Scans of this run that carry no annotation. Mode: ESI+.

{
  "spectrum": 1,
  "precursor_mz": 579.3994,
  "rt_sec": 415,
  "mz_array": [141.024, 187.153, 241.200, 255.216, 259.210, 367.339, 368.342, 385.350, 386.353, 577.361],
  "intensity_array": [54, 11, 21, 16, 15, 100, 29, 54, 16, 15]
}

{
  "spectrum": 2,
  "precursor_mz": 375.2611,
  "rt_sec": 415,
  "mz_array": [95.090, 123.050, 135.122, 137.065, 149.066, 151.081, 152.084, 163.082, 191.111, 203.112],
  "intensity_array": [7, 15, 7, 9, 12, 100, 11, 15, 29, 10]
}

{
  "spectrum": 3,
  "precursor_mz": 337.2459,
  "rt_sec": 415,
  "mz_array": [95.092, 123.049, 124.053, 137.065, 149.066, 163.079, 261.107, 277.220, 305.216, 319.198],
  "intensity_array": [5, 100, 4, 9, 3, 3, 5, 4, 11, 5]
}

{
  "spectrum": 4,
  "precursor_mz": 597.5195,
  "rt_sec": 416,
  "mz_array": [97.107, 111.122, 161.138, 165.132, 179.148, 193.163, 245.231, 263.241, 264.244, 281.251],
  "intensity_array": [23, 21, 14, 17, 17, 15, 56, 100, 23, 53]
}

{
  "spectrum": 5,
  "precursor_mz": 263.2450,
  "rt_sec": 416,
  "mz_array": [81.076, 91.061, 93.076, 95.091, 105.076, 109.107, 119.091, 133.107, 147.122, 245.230],
  "intensity_array": [74, 31, 38, 100, 32, 63, 40, 35, 41, 31]
}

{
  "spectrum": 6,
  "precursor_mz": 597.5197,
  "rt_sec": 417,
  "mz_array": [97.107, 111.122, 161.138, 165.133, 179.148, 193.164, 245.231, 263.241, 264.245, 281.252],
  "intensity_array": [28, 25, 16, 16, 18, 16, 58, 100, 21, 51]
}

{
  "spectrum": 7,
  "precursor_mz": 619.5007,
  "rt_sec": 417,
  "mz_array": [317.212, 318.215, 319.222, 321.244, 322.247, 323.251, 339.243],
  "intensity_array": [11, 11, 2, 100, 23, 2, 3]
}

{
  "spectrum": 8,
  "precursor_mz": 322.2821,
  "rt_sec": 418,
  "mz_array": [79.061, 81.076, 93.076, 95.092, 105.075, 107.091, 109.107, 121.108, 135.122, 304.266],
  "intensity_array": [67, 75, 100, 94, 47, 65, 43, 62, 49, 55]
}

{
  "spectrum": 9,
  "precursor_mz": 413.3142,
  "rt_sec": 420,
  "mz_array": [107.091, 123.123, 135.122, 137.066, 138.069, 147.123, 153.134, 163.081, 177.096, 191.113],
  "intensity_array": [8, 8, 14, 100, 9, 9, 7, 15, 50, 18]
}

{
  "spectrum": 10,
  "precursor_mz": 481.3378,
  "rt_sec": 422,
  "mz_array": [104.111, 123.123, 149.101, 165.098, 187.039, 224.095, 292.158, 317.249, 479.310, 481.331],
  "intensity_array": [1, 1, 1, 2, 3, 6, 1, 5, 2, 100]
}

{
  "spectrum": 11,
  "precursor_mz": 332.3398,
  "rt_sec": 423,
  "mz_array": [91.060, 92.064, 240.273, 241.276],
  "intensity_array": [86, 5, 100, 13]
}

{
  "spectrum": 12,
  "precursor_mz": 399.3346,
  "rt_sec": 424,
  "mz_array": [95.091, 107.091, 121.106, 133.107, 147.122, 149.137, 161.137, 175.153, 215.184, 399.330],
  "intensity_array": [50, 52, 43, 51, 73, 38, 82, 46, 66, 100]
}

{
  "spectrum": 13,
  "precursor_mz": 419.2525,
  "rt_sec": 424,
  "mz_array": [95.091, 109.107, 121.106, 135.122, 147.122, 161.138, 197.084, 201.169, 215.184, 399.328],
  "intensity_array": [32, 28, 31, 39, 56, 42, 35, 28, 44, 100]
}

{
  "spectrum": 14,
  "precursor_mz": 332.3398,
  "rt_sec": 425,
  "mz_array": [91.061, 92.064, 240.273, 241.277, 332.335],
  "intensity_array": [87, 5, 100, 16, 91]
}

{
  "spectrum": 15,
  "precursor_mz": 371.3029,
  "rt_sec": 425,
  "mz_array": [95.091, 107.091, 119.091, 133.106, 135.122, 147.122, 149.137, 161.138, 215.182, 261.189],
  "intensity_array": [71, 85, 78, 60, 98, 100, 67, 96, 79, 77]
}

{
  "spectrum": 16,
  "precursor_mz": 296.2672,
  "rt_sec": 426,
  "mz_array": [81.076, 93.075, 95.090, 96.051, 110.066, 124.081, 147.123, 250.256, 278.252, 279.254],
  "intensity_array": [4, 3, 5, 3, 21, 4, 3, 14, 100, 14]
}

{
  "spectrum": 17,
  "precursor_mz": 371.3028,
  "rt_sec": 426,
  "mz_array": [95.092, 105.075, 107.091, 121.106, 133.107, 135.122, 147.122, 149.138, 161.139, 215.184],
  "intensity_array": [79, 58, 77, 77, 100, 85, 96, 76, 83, 87]
}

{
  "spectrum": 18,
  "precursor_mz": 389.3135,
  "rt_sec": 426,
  "mz_array": [107.092, 121.108, 133.107, 135.122, 147.122, 149.137, 161.137, 163.154, 215.185, 371.298],
  "intensity_array": [35, 31, 40, 60, 49, 37, 48, 31, 40, 100]
}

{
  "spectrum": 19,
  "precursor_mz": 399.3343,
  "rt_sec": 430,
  "mz_array": [107.093, 135.122, 137.064, 149.138, 151.081, 152.086, 177.096, 189.098, 191.112, 195.144],
  "intensity_array": [4, 8, 11, 5, 100, 8, 7, 5, 17, 4]
}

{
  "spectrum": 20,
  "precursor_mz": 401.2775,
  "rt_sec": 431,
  "mz_array": [95.092, 123.086, 135.122, 151.081, 152.084, 177.095, 191.111, 192.114, 195.142, 205.126],
  "intensity_array": [3, 4, 6, 100, 10, 7, 27, 4, 3, 12]
}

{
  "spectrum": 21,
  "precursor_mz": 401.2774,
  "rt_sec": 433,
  "mz_array": [123.086, 135.122, 151.081, 152.084, 177.096, 189.096, 191.111, 192.115, 205.126, 206.131],
  "intensity_array": [3, 4, 100, 9, 10, 3, 34, 6, 15, 4]
}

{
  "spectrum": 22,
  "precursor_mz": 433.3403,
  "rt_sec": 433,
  "mz_array": [123.050, 135.121, 147.123, 149.101, 161.137, 255.215, 256.220, 273.225, 274.229, 413.345],
  "intensity_array": [18, 17, 24, 24, 27, 100, 25, 56, 21, 18]
}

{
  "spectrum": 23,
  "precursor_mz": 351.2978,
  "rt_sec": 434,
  "mz_array": [123.050, 124.052, 137.065, 165.097, 196.066, 274.096, 291.235, 319.236, 349.232, 349.279],
  "intensity_array": [100, 7, 11, 4, 4, 4, 4, 5, 11, 8]
}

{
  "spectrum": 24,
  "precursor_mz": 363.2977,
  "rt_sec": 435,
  "mz_array": [95.089, 109.108, 123.049, 124.053, 137.065, 149.065, 150.067, 151.081, 163.080, 177.096],
  "intensity_array": [5, 4, 100, 5, 23, 21, 3, 4, 27, 3]
}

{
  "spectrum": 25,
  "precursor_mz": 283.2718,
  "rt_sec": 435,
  "mz_array": [83.092, 93.076, 95.092, 97.107, 107.091, 109.108, 121.107, 135.122, 149.138, 163.153],
  "intensity_array": [71, 84, 64, 60, 92, 47, 88, 100, 63, 59]
}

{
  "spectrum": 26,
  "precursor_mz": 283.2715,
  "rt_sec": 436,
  "mz_array": [83.092, 93.076, 95.091, 97.071, 97.107, 107.091, 109.107, 121.107, 135.122, 149.138],
  "intensity_array": [69, 68, 68, 52, 56, 71, 47, 75, 100, 68]
}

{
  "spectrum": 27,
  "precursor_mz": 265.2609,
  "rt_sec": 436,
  "mz_array": [81.076, 83.092, 93.076, 95.092, 107.091, 109.106, 121.106, 135.122, 149.137, 265.258],
  "intensity_array": [52, 43, 73, 100, 66, 54, 53, 75, 59, 40]
}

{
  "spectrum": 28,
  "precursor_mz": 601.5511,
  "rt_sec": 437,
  "mz_array": [139.117, 149.138, 153.133, 163.153, 167.148, 247.246, 265.257, 266.260, 283.267, 284.271],
  "intensity_array": [12, 11, 13, 10, 12, 43, 76, 16, 100, 21]
}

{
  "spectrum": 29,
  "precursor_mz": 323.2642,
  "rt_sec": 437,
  "mz_array": [81.077, 93.075, 95.091, 107.091, 109.107, 121.106, 135.122, 149.137, 247.246, 306.284],
  "intensity_array": [67, 44, 100, 43, 67, 72, 81, 57, 55, 55]
}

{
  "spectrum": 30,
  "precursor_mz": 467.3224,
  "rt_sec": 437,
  "mz_array": [149.099, 151.079, 152.084, 166.090, 194.132, 261.188, 295.169, 317.249, 318.251, 465.302],
  "intensity_array": [4, 7, 3, 2, 7, 3, 3, 100, 19, 3]
}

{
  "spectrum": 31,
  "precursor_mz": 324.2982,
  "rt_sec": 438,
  "mz_array": [81.076, 93.076, 95.091, 107.091, 109.107, 121.107, 133.107, 186.226, 306.283, 307.269],
  "intensity_array": [85, 26, 100, 24, 48, 24, 26, 23, 92, 31]
}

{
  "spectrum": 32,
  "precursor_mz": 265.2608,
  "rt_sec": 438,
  "mz_array": [81.076, 83.091, 93.076, 95.092, 97.108, 107.091, 109.107, 121.107, 135.123, 149.137],
  "intensity_array": [59, 52, 63, 100, 48, 66, 58, 82, 93, 50]
}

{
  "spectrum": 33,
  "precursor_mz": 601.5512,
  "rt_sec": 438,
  "mz_array": [139.117, 149.138, 153.133, 163.153, 167.148, 247.246, 265.257, 266.260, 283.267, 284.271],
  "intensity_array": [13, 12, 14, 12, 12, 47, 78, 17, 100, 20]
}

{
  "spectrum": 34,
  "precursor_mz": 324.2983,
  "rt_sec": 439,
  "mz_array": [67.061, 81.076, 91.060, 93.076, 95.092, 109.107, 133.107, 186.227, 306.283, 307.270],
  "intensity_array": [29, 76, 22, 31, 100, 51, 22, 91, 76, 25]
}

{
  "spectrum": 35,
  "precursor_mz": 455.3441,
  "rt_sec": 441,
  "mz_array": [109.108, 115.042, 123.122, 149.102, 175.154, 201.171, 324.288, 363.289, 364.292, 453.265],
  "intensity_array": [8, 100, 5, 7, 5, 5, 10, 25, 6, 12]
}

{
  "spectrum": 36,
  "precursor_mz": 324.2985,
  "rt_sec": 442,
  "mz_array": [67.062, 81.076, 93.075, 95.092, 109.107, 121.107, 184.211, 186.227, 306.284, 307.270],
  "intensity_array": [12, 31, 11, 44, 22, 12, 12, 100, 31, 10]
}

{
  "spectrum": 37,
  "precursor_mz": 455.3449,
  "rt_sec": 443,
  "mz_array": [95.091, 115.042, 121.106, 149.102, 159.122, 161.135, 165.097, 324.293, 363.294, 453.262],
  "intensity_array": [13, 100, 17, 13, 15, 14, 14, 14, 16, 31]
}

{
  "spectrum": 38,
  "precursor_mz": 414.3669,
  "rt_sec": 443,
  "mz_array": [86.102, 107.092, 109.106, 121.107, 132.107, 133.107, 135.123, 149.139, 151.081, 165.095],
  "intensity_array": [58, 12, 15, 11, 100, 13, 11, 15, 12, 31]
}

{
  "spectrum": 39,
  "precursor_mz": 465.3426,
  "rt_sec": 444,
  "mz_array": [95.091, 149.101, 151.080, 165.063, 165.096, 166.100, 294.320, 312.331, 317.249, 381.281],
  "intensity_array": [24, 21, 62, 22, 83, 20, 100, 34, 23, 59]
}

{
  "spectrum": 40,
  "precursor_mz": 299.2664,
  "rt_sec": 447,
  "mz_array": [71.093, 79.060, 81.076, 95.092, 97.108, 107.091, 109.107, 123.122, 141.133, 161.139],
  "intensity_array": [36, 21, 68, 50, 18, 28, 41, 49, 100, 17]
}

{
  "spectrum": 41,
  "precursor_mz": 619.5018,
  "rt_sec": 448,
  "mz_array": [321.243, 322.246, 323.250],
  "intensity_array": [100, 21, 2]
}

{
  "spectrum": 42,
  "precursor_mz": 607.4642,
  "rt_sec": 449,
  "mz_array": [131.075, 165.096, 166.100, 293.213, 337.238, 338.242, 569.361, 605.372, 605.875, 607.455],
  "intensity_array": [3, 28, 3, 3, 33, 5, 3, 8, 6, 100]
}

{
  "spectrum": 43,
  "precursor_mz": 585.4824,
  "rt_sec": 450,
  "mz_array": [109.107, 123.123, 217.199, 235.212, 261.226, 279.236, 280.239, 297.246, 583.359, 583.861],
  "intensity_array": [12, 10, 12, 10, 25, 100, 22, 29, 28, 23]
}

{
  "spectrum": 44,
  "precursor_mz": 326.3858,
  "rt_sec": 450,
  "mz_array": [81.077, 95.092, 109.106, 119.090, 121.108, 133.106, 184.211, 186.226, 306.286, 326.381],
  "intensity_array": [11, 14, 7, 4, 4, 3, 3, 26, 4, 100]
}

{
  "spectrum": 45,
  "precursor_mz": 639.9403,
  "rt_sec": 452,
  "mz_array": [99.086, 103.045, 117.097, 157.126, 165.096, 175.136, 313.202, 391.197, 565.314, 613.908],
  "intensity_array": [22, 31, 100, 23, 40, 45, 23, 22, 23, 25]
}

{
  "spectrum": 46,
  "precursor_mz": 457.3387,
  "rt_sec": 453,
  "mz_array": [81.078, 109.106, 123.125, 137.101, 161.140, 165.096, 189.168, 205.125, 321.281, 455.339],
  "intensity_array": [6, 9, 7, 6, 12, 100, 6, 8, 7, 7]
}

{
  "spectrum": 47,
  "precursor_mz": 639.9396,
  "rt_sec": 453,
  "mz_array": [103.046, 117.097, 165.097, 175.138, 196.137, 333.153, 449.235, 613.412, 623.359, 636.427],
  "intensity_array": [48, 100, 29, 76, 40, 29, 29, 38, 33, 44]
}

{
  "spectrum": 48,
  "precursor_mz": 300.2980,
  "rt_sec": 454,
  "mz_array": [71.092, 81.076, 85.106, 95.091, 109.106, 123.123, 141.133, 282.283, 283.269, 284.272],
  "intensity_array": [7, 13, 10, 26, 10, 8, 7, 100, 70, 15]
}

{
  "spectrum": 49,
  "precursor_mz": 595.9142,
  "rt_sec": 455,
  "mz_array": [103.045, 117.097, 175.138, 233.183, 311.222, 361.187, 419.223, 477.269, 535.311, 593.352],
  "intensity_array": [37, 100, 74, 41, 63, 44, 40, 36, 74, 35]
}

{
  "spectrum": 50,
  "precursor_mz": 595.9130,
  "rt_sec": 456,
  "mz_array": [103.045, 117.098, 132.107, 307.227, 311.222, 319.239, 337.255, 419.223, 478.269, 593.358],
  "intensity_array": [48, 78, 39, 44, 100, 44, 52, 55, 46, 40]
}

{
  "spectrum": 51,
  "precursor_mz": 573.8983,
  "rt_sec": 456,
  "mz_array": [103.044, 108.092, 117.097, 157.126, 175.138, 233.177, 235.210, 433.241, 547.362, 549.321],
  "intensity_array": [89, 52, 100, 66, 92, 81, 82, 98, 57, 51]
}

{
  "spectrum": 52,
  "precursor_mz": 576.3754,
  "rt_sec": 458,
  "mz_array": [117.094, 135.124, 235.211, 433.242, 573.358, 574.376, 576.369],
  "intensity_array": [4, 3, 4, 6, 3, 3, 100]
}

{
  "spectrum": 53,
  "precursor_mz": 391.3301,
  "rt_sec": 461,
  "mz_array": [81.078, 109.107, 123.050, 137.065, 149.065, 163.080, 164.084, 177.092, 359.265, 373.319],
  "intensity_array": [5, 5, 100, 15, 29, 15, 5, 6, 5, 5]
}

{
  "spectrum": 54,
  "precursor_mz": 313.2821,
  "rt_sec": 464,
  "mz_array": [81.076, 83.092, 93.076, 95.092, 97.106, 107.091, 109.107, 121.107, 133.107, 147.122],
  "intensity_array": [62, 36, 40, 100, 32, 37, 65, 52, 44, 33]
}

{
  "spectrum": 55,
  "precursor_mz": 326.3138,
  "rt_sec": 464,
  "mz_array": [81.077, 83.091, 95.091, 97.107, 109.107, 121.107, 135.122, 308.298, 309.284, 326.310],
  "intensity_array": [19, 17, 39, 18, 27, 33, 26, 100, 74, 21]
}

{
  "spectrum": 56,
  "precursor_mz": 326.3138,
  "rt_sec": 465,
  "mz_array": [69.077, 83.092, 95.092, 97.108, 109.107, 121.107, 135.122, 308.299, 309.284, 326.310],
  "intensity_array": [19, 32, 30, 19, 21, 30, 30, 100, 63, 20]
}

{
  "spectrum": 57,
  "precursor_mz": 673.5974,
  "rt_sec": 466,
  "mz_array": [348.291, 349.294, 350.295, 671.430, 671.932],
  "intensity_array": [100, 24, 2, 15, 9]
}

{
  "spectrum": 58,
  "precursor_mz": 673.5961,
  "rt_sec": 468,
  "mz_array": [117.095, 131.075, 346.275, 348.290, 349.295, 350.296, 642.922, 671.431, 671.932],
  "intensity_array": [3, 4, 3, 100, 18, 2, 2, 56, 33]
}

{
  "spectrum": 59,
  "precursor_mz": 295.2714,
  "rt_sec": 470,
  "mz_array": [81.077, 83.092, 95.092, 107.092, 109.107, 119.091, 133.106, 147.122, 149.137, 245.230],
  "intensity_array": [65, 45, 100, 43, 83, 44, 88, 51, 42, 60]
}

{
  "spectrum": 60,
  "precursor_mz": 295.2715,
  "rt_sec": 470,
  "mz_array": [81.076, 83.092, 95.092, 107.091, 109.107, 119.091, 121.106, 133.107, 147.122, 161.138],
  "intensity_array": [62, 38, 100, 40, 65, 44, 39, 60, 49, 47]
}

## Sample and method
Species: Mus musculus
Acquired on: impact
Sample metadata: infection phase: post; treatment: Trypanosoma cruzi infection (CL+Luc); health: Chagas disease (infected); method: LC-MS C18 positive ESI, maXis Impact; material: feces; extract: 50% methanol; latitude and longitude as deposited: 32.84 N, 117.26 W; time: day 21 post-infection
Keywords: Chagas, fecal, Trypanosoma cruzi
